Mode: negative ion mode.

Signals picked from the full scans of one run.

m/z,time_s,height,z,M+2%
246.938,5,3.0e1,-,-
248.938,12,3.8e1,-,-
304.783,20,2.7e1,-,-
160.892,21,5.6e1,-,-
246.936,21,4.3e1,-,-
308.787,21,2.7e1,-,-
161.892,22,3.7e1,-,-
304.786,27,3.0e1,-,-
248.941,32,4.1e1,-,-
250.943,38,3.2e1,-,-
636.833,43,1.1e2,-,-
532.874,44,8.8e2,-,-
548.851,44,6.3e2,-,-
776.812,44,4.5e2,1,65
662.832,44,4.4e2,1,43
646.854,44,4.0e2,1,56
534.874,44,3.5e2,-,-
906.771,44,3.2e2,-,-
922.749,44,2.5e2,-,-
760.836,44,2.4e2,1,-
908.770,44,2.2e2,-,-
564.832,44,2.2e2,-,-
890.791,44,2.2e2,1,-
1020.752,44,2.2e2,-,-
1036.730,44,2.2e2,1,81
634.847,44,1.9e2,-,-
420.891,44,1.7e2,-,-
504.902,44,1.7e2,-,-
1152.710,44,1.7e2,-,-
520.887,44,1.6e2,-,-
764.815,44,1.5e2,1,-
1136.728,44,1.4e2,1,-
1052.705,44,1.3e2,-,-
1266.686,44,1.3e2,-,-
1282.666,44,1.3e2,1,-
650.838,44,1.2e2,-,-
1004.766,44,1.2e2,1,-
1166.684,44,1.2e2,1,96
572.855,44,1.1e2,-,-
780.805,44,1.1e2,-,-
1023.745,44,1.1e2,-,-
1380.664,44,1.1e2,-,-
874.815,44,1.0e2,-,-
938.728,44,1.0e2,-,-
994.755,44,9.5e1,-,-
1182.673,44,9.1e1,-,-
1412.620,44,9.0e1,-,-
588.840,44,8.4e1,-,-
879.789,44,7.4e1,-,-
574.851,44,7.1e1,-,-
666.823,44,6.6e1,-,-
305.921,44,5.8e1,-,-
1222.701,44,5.6e1,-,-
272.953,45,2.0e3,-,-
288.932,45,1.2e3,1,28
402.915,45,1.1e3,1,40
274.956,45,1.0e3,1,-
273.960,45,9.4e2,-,-
516.896,45,8.9e2,1,56
418.893,45,7.8e2,-,-
304.913,45,7.7e2,-,-
792.791,45,5.6e2,1,42
174.954,45,4.6e2,-,-
502.920,45,4.4e2,1,-
434.872,45,3.7e2,-,-
678.811,45,3.5e2,-,-
501.922,45,3.3e2,-,-
808.769,45,3.2e2,1,27
630.875,45,2.5e2,1,-
618.862,45,1.4e2,-,-
924.749,45,1.4e2,-,-
1280.671,45,1.3e2,-,-
1024.749,45,1.1e2,-,-
536.871,45,1.0e2,-,-
880.778,45,9.4e1,1,-
992.770,45,9.3e1,-,-
796.785,45,9.3e1,-,-
910.760,45,9.2e1,-,-
1394.643,45,8.6e1,-,-
1297.658,45,8.0e1,-,-
824.741,45,7.4e1,-,-
1383.647,45,7.4e1,-,-
1155.701,45,5.7e1,-,-
118.966,45,5.6e1,-,-
505.899,45,5.5e1,-,-
1654.559,45,5.3e1,-,-
846.820,45,5.0e1,-,-
158.975,46,5.9e2,1,23
146.960,46,1.9e2,-,-
114.989,46,1.6e2,-,-
355.088,50,2.1e2,-,-
333.059,50,2.1e2,-,-
517.142,51,1.6e2,-,-
366.951,51,3.2e1,-,-
165.038,52,9.7e1,-,-
466.983,52,3.2e1,-,-
565.047,53,3.2e2,1,-
197.906,54,8.6e1,-,-
343.996,55,2.0e2,-,-
728.210,55,1.2e2,-,-
300.004,55,6.2e1,-,-
649.049,55,4.1e1,-,-
566.154,56,3.7e2,-,-
439.077,56,3.6e2,-,-
601.131,56,2.0e2,-,-
484.004,56,9.4e1,-,-
133.011,57,6.3e2,-,-
603.010,57,2.5e2,-,-
601.010,57,1.8e2,-,-
665.077,57,1.1e2,-,-
605.017,57,1.1e2,-,-
214.903,58,2.0e2,-,-
213.904,58,1.7e2,-,-
344.940,58,7.8e1,-,-
302.951,58,7.5e1,-,-
346.939,58,6.1e1,-,-
257.894,58,5.4e1,-,-
116.008,58,4.9e1,-,-
134.018,58,4.5e1,-,-
301.951,58,3.5e1,-,-
394.916,59,1.4e2,-,-
248.944,59,6.1e1,-,-
310.990,59,5.2e1,-,-
478.951,59,3.9e1,-,-
547.853,59,2.7e1,-,-
100.968,60,1.3e2,-,-
396.919,60,6.5e1,-,-
300.949,60,5.7e1,-,-
196.971,61,7.0e1,-,-
216.978,62,5.3e1,-,-
490.828,62,3.0e1,-,-
212.904,63,1.2e2,-,-
315.955,63,3.8e1,-,-
512.892,63,3.2e1,-,-
290.995,63,2.9e1,-,-
143.899,63,2.8e1,-,-
216.904,64,2.5e2,-,-
215.905,64,1.2e2,-,-
447.834,64,4.9e1,-,-
408.785,64,2.6e1,-,-
344.934,65,5.0e1,-,-
378.873,65,4.8e1,-,-
254.897,65,4.4e1,-,-
404.787,65,4.1e1,-,-
405.789,65,3.6e1,-,-
380.869,65,3.6e1,-,-
449.831,65,3.3e1,-,-
161.894,65,2.6e1,-,-
322.955,66,2.6e2,-,-
324.955,66,1.1e2,-,-
320.954,66,9.0e1,-,-
260.937,66,5.2e1,-,-
250.942,66,4.1e1,-,-
401.789,66,3.5e1,-,-
319.947,66,2.7e1,-,-
210.905,67,1.6e2,-,-
262.933,67,1.5e2,-,-
218.906,67,1.2e2,-,-
450.835,67,5.0e1,-,-
185.962,67,4.8e1,-,-
447.841,67,3.6e1,-,-
514.889,67,2.8e1,-,-
264.930,68,7.7e1,-,-
375.868,68,6.1e1,-,-
400.788,68,5.8e1,-,-
376.876,68,5.6e1,-,-
452.834,68,3.6e1,-,-
448.839,69,3.9e1,-,-
406.784,69,3.3e1,-,-
402.785,70,4.5e1,-,-
643.175,78,6.3e1,-,-
337.078,80,1.2e2,-,-
160.891,80,5.1e1,-,-
540.053,86,1.6e2,-,-
404.950,87,9.4e1,-,-
564.840,87,4.9e1,-,-
548.833,87,4.2e1,-,-
544.840,87,3.6e1,-,-
461.799,87,3.6e1,-,-
543.829,87,3.0e1,-,-
192.026,87,2.9e1,-,-
549.833,87,2.8e1,-,-
318.900,88,4.8e2,-,-
111.007,88,4.4e2,1,-
191.017,88,3.6e2,-,-
316.900,88,3.6e2,-,-
315.900,88,3.2e2,-,-
438.968,88,3.1e2,-,-
317.901,88,2.1e2,-,-
320.902,88,2.1e2,-,-
314.898,88,1.9e2,-,-
162.892,88,1.4e2,-,-
406.950,88,1.3e2,-,-
510.923,88,1.2e2,-,-
257.984,88,9.9e1,-,-
160.893,88,9.7e1,-,-
156.895,88,9.2e1,-,-
435.956,88,9.2e1,-,-
159.893,88,8.6e1,-,-
508.930,88,7.9e1,-,-
688.908,88,7.6e1,-,-
248.940,88,7.4e1,-,-
246.936,88,7.3e1,-,-
129.020,88,7.1e1,-,-
250.945,88,6.6e1,-,-
403.943,88,6.5e1,-,-
436.972,88,6.2e1,-,-
283.962,88,5.8e1,-,-
560.845,88,5.5e1,-,-
458.786,88,4.9e1,-,-
200.947,88,4.6e1,-,-
297.890,88,4.6e1,-,-
462.791,88,4.2e1,-,-
461.791,88,3.6e1,-,-
247.940,88,3.4e1,-,-
327.953,88,3.3e1,-,-
332.956,88,3.2e1,-,-
170.005,88,2.8e1,-,-
436.042,89,1.9e2,-,-
566.843,89,8.0e1,-,-
161.893,89,6.6e1,-,-
164.893,89,6.4e1,-,-
494.886,89,5.9e1,-,-
459.807,89,4.2e1,-,-
441.966,89,2.8e1,-,-
257.894,96,8.2e1,-,-
254.894,96,6.6e1,-,-
164.895,96,6.3e1,-,-
571.873,96,5.5e1,-,-
355.948,96,5.0e1,-,-
115.003,97,2.3e2,-,-
404.943,97,1.4e2,-,-
400.944,97,9.3e1,-,-
284.933,97,8.8e1,-,-
692.882,97,6.5e1,-,-
259.895,97,5.9e1,-,-
154.966,97,4.6e1,-,-
572.880,97,4.2e1,-,-
402.945,98,3.1e2,-,-
515.948,98,2.6e2,1,-
445.940,98,8.1e1,-,-
258.895,98,7.6e1,-,-
417.947,98,7.3e1,-,-
242.943,98,6.5e1,-,-
256.896,98,6.2e1,-,-
262.896,98,5.3e1,-,-
158.893,98,5.3e1,-,-
250.941,98,4.7e1,-,-
384.975,98,3.6e1,-,-
573.860,98,3.5e1,-,-
260.891,99,1.2e2,-,-
288.930,99,6.8e1,-,-
198.953,99,3.7e1,-,-
216.904,99,3.3e1,-,-
574.875,100,4.0e1,-,-
1207.367,109,3.4e2,1,-
763.221,109,1.2e2,-,-
1501.459,110,4.4e1,-,-
513.141,111,1.2e2,-,-
117.018,111,6.5e1,-,-
1340.410,112,7.2e1,-,-
611.143,112,6.9e1,-,-
248.937,112,3.8e1,-,-
1353.419,114,6.1e1,1,-
911.258,114,3.5e1,-,-
676.201,114,2.9e1,2,-
645.191,116,6.5e1,-,-
764.216,116,5.2e1,-,-
1059.327,117,3.3e2,1,18
1323.418,117,9.1e1,-,-
122.971,117,3.4e1,-,-
130.087,120,9.6e1,-,-
685.185,120,9.4e1,-,-
568.086,121,5.8e1,-,-
1191.371,122,4.4e2,1,20
250.942,122,4.1e1,-,-
487.109,123,9.1e1,-,-
1324.407,123,8.8e1,-,-
645.180,123,4.5e1,-,-
661.194,124,3.1e1,-,-
1337.430,125,3.7e1,-,-
500.139,133,1.8e3,-,-
644.037,133,6.4e1,-,-
248.940,133,3.7e1,-,-
224.054,142,3.7e2,-,-
146.897,149,3.0e1,-,-
479.027,153,1.1e2,-,-
477.026,153,7.1e1,-,-
250.941,156,3.1e1,-,-
484.145,162,1.1e2,-,-
246.939,162,3.0e1,-,-
338.086,163,9.7e1,-,-
143.898,164,2.6e1,-,-
514.207,165,3.1e1,-,-
158.895,165,2.8e1,-,-
315.069,169,9.4e2,-,-
162.893,172,7.2e1,-,-
727.191,175,3.0e2,1,-
246.936,175,2.8e1,-,-
158.892,180,3.3e1,-,-
162.891,182,6.7e1,1,-
159.893,184,5.0e1,-,-
286.065,190,5.5e2,1,-
152.009,190,1.4e2,-,-
153.018,190,1.3e2,-,-
285.056,191,1.3e3,-,-
248.941,200,2.7e1,-,-
241.071,202,3.0e1,-,-
447.051,203,2.0e3,-,-
625.050,203,3.8e2,-,-
410.941,203,2.2e2,-,-
411.941,203,1.5e2,-,-
414.945,203,1.3e2,-,-
383.980,203,1.1e2,-,-
286.066,204,6.2e2,1,-
153.016,204,3.8e2,-,-
385.119,204,9.8e1,-,-
223.061,204,8.8e1,-,-
488.906,204,5.0e1,-,-
285.058,205,1.0e3,-,-
153.019,205,1.1e2,-,-
755.205,212,1.7e2,-,-
285.124,213,9.5e1,-,-
303.135,213,5.2e1,-,-
522.206,218,6.9e1,-,-
248.939,219,3.1e1,-,-
777.185,222,5.9e1,-,-
739.208,223,1.4e4,1,6
841.138,223,3.9e2,-,-
844.124,223,8.2e1,-,-
306.077,224,3.3e1,-,-
205.050,227,2.0e2,-,-
146.899,227,3.4e1,-,-
385.115,229,5.5e2,-,-
223.061,229,7.0e1,-,-
164.894,229,4.1e1,-,-
454.199,230,2.8e2,-,-
433.205,230,1.1e2,-,-
477.060,234,1.9e3,-,-
873.157,234,1.9e2,-,-
223.062,235,1.4e2,-,-
493.060,235,1.2e2,-,-
510.049,235,4.2e1,-,-
385.113,236,4.4e2,-,-
509.045,236,4.7e1,-,-
551.176,236,3.1e1,-,-
519.188,238,2.4e2,-,-
667.184,238,8.9e1,1,-
533.077,239,9.0e1,-,-
879.328,240,9.6e1,1,-
925.337,240,3.9e1,-,-
528.197,242,3.5e1,-,-
452.183,243,8.5e1,-,-
477.152,243,4.6e1,-,-
158.894,244,3.5e1,-,-
755.205,245,2.8e2,1,12
433.207,247,3.8e2,-,-
894.320,247,3.6e1,-,-
301.118,251,4.6e2,1,-
591.266,253,8.3e2,-,-
262.072,254,2.0e2,-,-
337.045,254,1.4e2,-,-
122.970,254,5.9e1,-,-
335.042,254,3.7e1,-,-
593.148,255,8.6e3,1,6
739.043,255,1.4e2,-,-
736.044,255,1.1e2,-,-
420.030,255,7.6e1,-,-
339.041,255,5.4e1,-,-
649.074,255,4.9e1,-,-
647.075,255,3.1e1,-,-
159.895,257,4.3e1,-,-
161.893,259,3.5e1,-,-
739.209,260,7.9e2,1,11
487.111,260,1.4e2,-,-
475.172,261,6.5e2,-,-
385.186,261,4.8e2,-,-
431.192,261,2.2e2,-,-
533.084,261,4.2e1,-,-
697.202,262,8.0e1,-,-
427.193,264,7.5e1,-,-
521.198,264,6.8e1,-,-
158.890,264,3.2e1,-,-
427.200,265,5.8e1,-,-
535.100,266,7.0e1,-,-
121.030,268,7.1e1,-,-
306.075,270,2.7e1,-,-
431.189,271,1.1e3,-,-
709.161,271,6.0e2,1,-
593.150,271,2.6e2,-,-
530.102,271,2.1e2,-,-
138.057,271,6.4e1,-,-
301.121,272,2.7e1,-,-
577.155,275,1.8e4,1,6
723.049,275,3.7e2,-,-
676.076,275,1.7e2,-,-
717.048,275,1.6e2,-,-
719.052,275,1.4e2,-,-
678.084,275,8.0e1,-,-
721.258,275,4.7e1,-,-
